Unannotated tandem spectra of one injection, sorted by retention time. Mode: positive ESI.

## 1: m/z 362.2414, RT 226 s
159.0679 / 3
362.2411 / 100

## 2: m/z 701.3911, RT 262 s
701.3897 / 100

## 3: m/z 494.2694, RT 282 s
133.0878 / 4
144.0733 / 9
177.1126 / 6
491.2625 / 6
494.2697 / 100

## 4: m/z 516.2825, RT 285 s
133.0852 / 5
144.0774 / 4
513.7726 / 6
516.2815 / 100

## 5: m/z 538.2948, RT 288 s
177.1112 / 4
535.2891 / 6
535.7917 / 6
536.2960 / 4
538.2953 / 100

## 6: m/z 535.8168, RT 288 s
144.0749 / 65
177.1121 / 100

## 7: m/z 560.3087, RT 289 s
144.0767 / 5
188.1016 / 5
557.8117 / 6
560.3079 / 100

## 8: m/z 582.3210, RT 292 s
133.0850 / 5
579.8146 / 7
580.2938 / 6
582.3206 / 100

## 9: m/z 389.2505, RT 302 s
149.0223 / 10
387.2000 / 13
389.2491 / 100

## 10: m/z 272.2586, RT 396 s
104.0708 / 11
272.2581 / 100

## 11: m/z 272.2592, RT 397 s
104.0724 / 20
272.2585 / 100

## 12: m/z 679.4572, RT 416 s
193.0431 / 3
679.4601 / 100

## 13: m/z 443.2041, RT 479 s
142.9386 / 27
331.2135 / 5
363.2470 / 10
364.2471 / 7
443.2047 / 100

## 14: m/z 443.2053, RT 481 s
142.9394 / 20
193.0656 / 2
363.2484 / 8
443.2054 / 100

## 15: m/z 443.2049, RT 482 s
142.9390 / 21
195.1234 / 5
363.2471 / 10
364.2523 / 4
443.2037 / 100

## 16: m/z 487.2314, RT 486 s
133.0860 / 8
142.9385 / 5
177.1117 / 6
195.0560 / 4
195.1218 / 5
239.1504 / 6
365.1535 / 4
367.2833 / 8
401.1631 / 5
407.2786 / 12
408.2766 / 4
419.1750 / 11
437.1861 / 6
487.2304 / 100

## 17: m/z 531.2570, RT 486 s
142.9404 / 6
411.3057 / 13
451.2996 / 7
531.2570 / 100

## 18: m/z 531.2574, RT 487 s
411.3094 / 11
412.3158 / 6
451.3028 / 5
531.2565 / 100

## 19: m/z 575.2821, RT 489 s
455.3351 / 9
495.3331 / 4
575.2839 / 100

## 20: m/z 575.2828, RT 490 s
142.9392 / 3
455.3351 / 10
495.3223 / 6
575.2828 / 100

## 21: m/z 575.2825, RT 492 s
239.0860 / 3
455.3322 / 16
495.3209 / 5
575.2831 / 100

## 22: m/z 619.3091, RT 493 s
499.3608 / 11
500.3612 / 3
539.3406 / 3
619.3093 / 100

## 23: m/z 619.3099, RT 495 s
499.3582 / 8
500.3640 / 2
539.3483 / 2
617.3776 / 3
619.3110 / 100

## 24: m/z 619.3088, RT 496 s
499.3559 / 8
539.3452 / 2
617.3723 / 2
619.3085 / 100

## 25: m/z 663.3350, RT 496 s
543.3763 / 3
661.3903 / 2
663.3349 / 100

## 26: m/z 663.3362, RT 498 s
184.0739 / 1
543.3857 / 7
544.3939 / 3
583.3785 / 1
661.4061 / 1
663.3361 / 100

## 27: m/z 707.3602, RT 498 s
587.4206 / 5
605.4169 / 4
705.4193 / 4
707.3608 / 100

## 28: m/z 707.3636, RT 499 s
587.4185 / 5
605.4274 / 1
606.4337 / 2
607.4367 / 2
707.3635 / 100

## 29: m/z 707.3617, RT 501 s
587.4111 / 2
606.4260 / 2
607.4313 / 1
608.4385 / 1
707.3618 / 100

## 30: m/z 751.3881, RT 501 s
649.4451 / 3
650.4482 / 4
651.4543 / 3
751.3884 / 100

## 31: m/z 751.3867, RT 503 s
631.4335 / 5
751.3840 / 100

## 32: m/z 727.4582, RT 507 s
649.4526 / 4
727.4582 / 100

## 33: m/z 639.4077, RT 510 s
553.3016 / 2
639.4094 / 100

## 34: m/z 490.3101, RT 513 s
487.2949 / 5
487.3666 / 7
487.7951 / 9
488.3033 / 8
488.3590 / 6
490.3102 / 100

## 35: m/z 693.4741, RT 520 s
693.4740 / 100

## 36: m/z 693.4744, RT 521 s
693.4733 / 100

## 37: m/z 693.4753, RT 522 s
693.4749 / 100

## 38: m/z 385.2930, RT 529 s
142.9396 / 1
297.2790 / 10
298.2809 / 2
324.3234 / 2
383.1794 / 1
385.2931 / 100

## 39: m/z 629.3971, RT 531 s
133.0867 / 6
629.3974 / 100

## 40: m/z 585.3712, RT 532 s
133.0848 / 5
144.0769 / 4
177.1132 / 2
188.1031 / 2
333.1899 / 3
377.2054 / 4
582.3601 / 3
582.8624 / 5
585.3704 / 100

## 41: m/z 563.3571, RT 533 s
133.0876 / 3
144.0768 / 3
177.1130 / 3
221.1396 / 1
289.1609 / 2
331.1703 / 1
333.1857 / 3
377.2109 / 2
560.3463 / 2
561.3959 / 28
561.8566 / 2
563.3587 / 100

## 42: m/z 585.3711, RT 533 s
133.0863 / 5
144.0758 / 4
166.0870 / 6
582.8542 / 4
585.3704 / 100

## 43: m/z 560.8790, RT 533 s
133.0855 / 100
134.0901 / 29
144.0784 / 77
161.1221 / 25
166.0878 / 48
177.1122 / 67
277.0972 / 29
289.1608 / 42
333.1892 / 62
375.2006 / 31
377.2170 / 39
551.2961 / 26

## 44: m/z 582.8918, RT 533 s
133.0862 / 100

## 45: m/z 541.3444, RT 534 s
133.0868 / 2
144.0766 / 5
166.0895 / 2
177.1103 / 2
188.0976 / 1
210.1212 / 1
289.1592 / 1
333.1866 / 3
377.2142 / 1
419.2252 / 1
421.2479 / 2
463.2534 / 1
538.3336 / 2
538.8392 / 3
541.3441 / 100

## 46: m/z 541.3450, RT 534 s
133.0857 / 4
144.0779 / 2
166.0891 / 2
177.1130 / 2
289.1630 / 2
331.1672 / 1
333.1949 / 1
334.1927 / 1
340.3189 / 1
377.2167 / 2
399.2648 / 1
419.2227 / 1
538.3327 / 1
538.8322 / 3
539.3433 / 2
541.3441 / 100

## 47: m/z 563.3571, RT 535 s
133.0881 / 6
144.0787 / 5
177.1140 / 4
178.1205 / 3
289.1552 / 4
333.1900 / 4
375.1955 / 3
427.2086 / 4
560.8406 / 6
561.3965 / 26
563.3566 / 100

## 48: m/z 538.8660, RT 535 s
133.0860 / 100
134.0943 / 22
144.0768 / 51
155.0963 / 25
166.0871 / 66
177.1128 / 52
221.1371 / 41
233.0723 / 32
289.1639 / 38
305.1567 / 23
331.1724 / 25
333.1850 / 76
334.1838 / 24
340.3281 / 29
377.2162 / 77
413.2854 / 32
525.2837 / 33

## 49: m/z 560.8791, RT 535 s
166.0904 / 100
289.1693 / 82
333.1793 / 80
375.2010 / 61

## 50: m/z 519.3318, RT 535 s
102.0685 / 1
133.0860 / 3
144.0802 / 3
162.9923 / 1
166.0889 / 1
177.1119 / 3
210.1129 / 1
221.1391 / 1
289.1633 / 1
333.1899 / 2
399.2676 / 1
419.2293 / 1
421.2409 / 1
479.2436 / 2
494.3186 / 1
516.3110 / 2
516.8190 / 1
517.3685 / 14
519.3313 / 100

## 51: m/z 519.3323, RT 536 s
133.0867 / 3
144.0778 / 3
162.9895 / 2
166.0900 / 1
177.1126 / 3
181.0022 / 1
221.1381 / 1
233.0637 / 1
265.1657 / 1
289.1611 / 1
333.1858 / 2
359.2120 / 1
377.2107 / 3
399.2691 / 1
419.2227 / 1
421.2290 / 1
481.2548 / 1
507.2799 / 1
516.3222 / 2
516.8273 / 3
517.3703 / 10
519.3316 / 100

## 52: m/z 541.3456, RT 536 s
133.0865 / 6
144.0759 / 5
166.0910 / 3
177.1123 / 3
215.1280 / 10
283.2647 / 13
289.1649 / 3
333.1886 / 3
334.1954 / 2
377.2116 / 4
419.2308 / 3
538.8356 / 3
541.3448 / 100

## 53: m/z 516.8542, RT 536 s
102.0703 / 23
117.0928 / 23
133.0872 / 100
144.0781 / 82
166.0901 / 60
177.1130 / 84
188.1003 / 57
221.1374 / 79
289.1642 / 33
333.1880 / 94
334.1900 / 22
375.1968 / 21
377.2166 / 65
419.2261 / 24

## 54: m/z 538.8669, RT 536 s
133.0869 / 36
144.0766 / 42
166.0898 / 38
177.1127 / 60
188.1061 / 40
199.0996 / 25
210.1158 / 23
215.1261 / 69
233.0731 / 23
283.2650 / 100
333.1829 / 50
377.2115 / 33

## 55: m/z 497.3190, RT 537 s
133.0863 / 6
144.0761 / 2
166.0874 / 2
177.1110 / 2
188.1065 / 2
221.1409 / 1
233.0694 / 1
289.1635 / 1
331.1726 / 1
333.1870 / 4
375.1966 / 2
377.2147 / 3
385.2522 / 1
421.2492 / 1
427.2103 / 2
481.2586 / 2
494.3099 / 2
494.8072 / 2
495.3112 / 2
497.3183 / 100

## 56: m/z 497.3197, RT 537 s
124.0822 / 1
133.0867 / 2
144.0762 / 1
177.1110 / 2
178.1170 / 1
183.2094 / 1
188.1014 / 1
210.1176 / 1
289.1603 / 2
333.1868 / 3
375.1948 / 2
377.2138 / 2
421.2375 / 1
481.2620 / 1
494.3103 / 2
494.8074 / 3
495.3113 / 1
495.8119 / 1
497.3184 / 100

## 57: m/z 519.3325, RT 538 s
133.0847 / 5
144.0798 / 5
162.9899 / 4
181.0001 / 3
289.1617 / 2
333.1868 / 3
375.2162 / 3
377.2164 / 3
516.3306 / 3
516.8249 / 4
517.3688 / 12
519.3316 / 100

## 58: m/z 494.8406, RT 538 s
133.0857 / 86
144.0771 / 72
166.0912 / 19
177.1121 / 100
217.1022 / 16
221.1376 / 30
243.1219 / 16
289.1650 / 53
331.1713 / 15
333.1887 / 48
375.2024 / 17
377.2148 / 24
393.2148 / 14
399.2768 / 23
419.2313 / 31
427.2090 / 51
437.2488 / 20
472.2900 / 19
472.8008 / 17
481.2576 / 35

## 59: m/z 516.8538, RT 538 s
133.0857 / 96
144.0813 / 36
166.0925 / 39
177.1115 / 100
289.1627 / 44
333.1870 / 74
359.2025 / 33
377.2148 / 48
419.2323 / 42

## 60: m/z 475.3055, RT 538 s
133.0871 / 3
144.0784 / 2
177.1116 / 4
188.1108 / 2
221.1353 / 2
289.1666 / 2
333.1862 / 3
357.2099 / 1
377.2130 / 3
419.2238 / 1
437.2277 / 1
450.7809 / 1
463.2535 / 1
472.2931 / 5
472.7946 / 2
473.3425 / 11
475.3061 / 100

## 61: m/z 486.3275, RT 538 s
133.0848 / 73
177.1106 / 64
289.1614 / 100
333.1857 / 46
371.2443 / 44
377.2265 / 72
427.2059 / 66

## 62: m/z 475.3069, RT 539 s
133.0869 / 5
144.0781 / 2
166.0917 / 2
177.1111 / 3
199.0953 / 2
221.1369 / 1
233.0657 / 1
249.1085 / 1
289.1628 / 2
333.1895 / 4
375.2181 / 1
377.2117 / 3
378.2188 / 1
413.2983 / 1
415.2784 / 1
421.2179 / 1
472.2971 / 2
472.8043 / 2
473.3439 / 9
475.3053 / 100

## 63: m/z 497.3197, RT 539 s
133.0867 / 3
144.0783 / 4
289.1632 / 3
333.1874 / 4
419.2298 / 3
427.2071 / 5
494.8139 / 5
497.3184 / 100

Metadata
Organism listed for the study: Homo sapiens
Mass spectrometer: maXis
Sample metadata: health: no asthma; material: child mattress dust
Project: Mattress Dust
MassIVE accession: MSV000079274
